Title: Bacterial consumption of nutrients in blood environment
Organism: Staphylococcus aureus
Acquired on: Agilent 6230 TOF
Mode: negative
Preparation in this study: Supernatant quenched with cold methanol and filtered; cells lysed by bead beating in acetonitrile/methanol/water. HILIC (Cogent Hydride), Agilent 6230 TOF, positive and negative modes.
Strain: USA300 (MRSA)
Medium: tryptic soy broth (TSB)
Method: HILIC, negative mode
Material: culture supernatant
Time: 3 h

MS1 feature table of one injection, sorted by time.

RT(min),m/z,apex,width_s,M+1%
2.69,504.155,1.1e4,15,-
2.69,701.049,1.0e4,18,-
2.69,171.009,1.0e4,43,-
2.69,529.127,9.7e3,14,45
2.69,514.110,9.6e3,14,-
2.69,168.987,8.8e3,9,-
2.69,509.150,8.4e3,18,-
2.69,282.964,7.8e3,15,-
2.69,610.144,7.3e3,18,-
2.69,443.112,7.2e3,23,-
2.69,347.031,7.2e3,10,-
2.69,437.056,6.8e3,9,-
2.69,478.155,6.7e3,11,-
2.69,414.875,6.6e3,5,-
2.69,226.862,6.6e3,13,-
2.69,273.988,6.5e3,12,-
2.69,198.895,6.5e3,17,-
2.69,275.043,6.4e3,7,-
2.69,339.197,6.4e3,46,-
2.70,484.116,3.2e4,22,-
2.70,887.918,1.3e4,15,-
2.70,362.030,1.1e4,16,-
2.70,367.102,8.5e3,23,-
2.70,335.962,8.1e3,14,-
2.70,1007.880,7.6e3,18,-
2.70,272.923,7.0e3,18,-
2.70,569.232,6.7e3,10,-
2.70,487.138,6.2e3,11,-
2.72,669.982,4.8e4,15,15
2.72,229.046,4.2e4,11,-
2.72,1056.964,2.6e4,39,-
2.72,1158.987,2.2e4,49,31
2.72,612.157,2.0e4,20,-
2.72,268.989,1.3e4,17,-
2.72,592.180,1.0e4,18,-
2.72,180.978,8.5e3,47,-
2.72,791.228,6.8e3,14,-
2.72,603.076,6.7e3,13,-
2.72,184.985,6.6e3,26,-
2.72,552.181,6.1e3,10,-
2.72,623.237,6.0e3,20,-
2.74,224.864,3.6e4,13,-
2.74,789.941,2.0e4,17,-
2.74,233.947,1.9e4,12,-
2.74,523.091,1.6e4,10,-
2.74,231.044,1.4e4,13,-
2.74,461.153,1.3e4,11,-
2.74,1129.119,7.3e3,17,-
2.74,239.073,7.1e3,8,-
2.74,421.105,6.8e3,13,-
2.75,572.006,4.3e4,17,16
2.75,166.966,1.4e4,25,-
2.75,212.910,6.9e3,13,-
2.75,181.021,6.3e3,6,-
2.75,429.107,6.3e3,9,-
2.75,297.148,6.2e3,31,-
2.77,115.919,4.5e4,81,-
2.77,114.932,3.4e4,36,-
2.77,142.927,3.0e4,85,-
2.77,133.922,2.4e4,81,-
2.77,187.002,9.8e3,32,-
2.77,301.058,9.3e3,42,-
2.77,225.004,6.5e3,10,-
2.77,178.883,6.1e3,17,-
2.79,1055.891,3.0e4,41,-
2.79,911.184,2.1e4,14,31
2.79,474.029,1.9e4,16,-
2.79,1057.910,1.3e4,16,-
2.79,130.928,1.2e4,65,-
2.79,1053.873,1.1e4,26,-
2.79,1031.143,9.6e3,16,-
2.79,409.075,9.0e3,16,-
2.79,909.901,8.6e3,17,-
2.79,314.051,7.8e3,13,-
2.80,271.990,3.6e4,34,14
2.80,159.964,3.1e4,33,-
2.80,535.119,2.7e4,11,27
2.80,395.059,2.5e4,23,-
2.80,813.211,2.1e4,15,40
2.80,625.223,1.6e4,16,32
2.80,691.964,1.5e4,17,-
2.80,124.997,1.3e4,42,-
2.80,376.053,1.2e4,16,-
2.80,522.105,1.1e4,8,-
2.80,593.987,9.2e3,16,-
2.80,168.983,8.0e3,33,-
2.80,811.924,7.9e3,15,-
2.80,1009.160,7.1e3,13,-
2.80,79.957,6.8e3,36,-
2.80,529.136,6.5e3,4,-
2.80,457.102,6.3e3,18,-
2.80,538.171,6.1e3,11,-
2.82,370.043,4.7e4,10,-
2.82,439.084,1.3e4,6,-
2.82,154.968,1.3e4,57,-
2.82,933.167,7.6e3,13,-
2.84,491.164,2.9e4,11,-
2.84,495.090,1.4e4,17,-
2.84,407.163,1.2e4,6,-
2.84,715.231,1.1e4,15,47
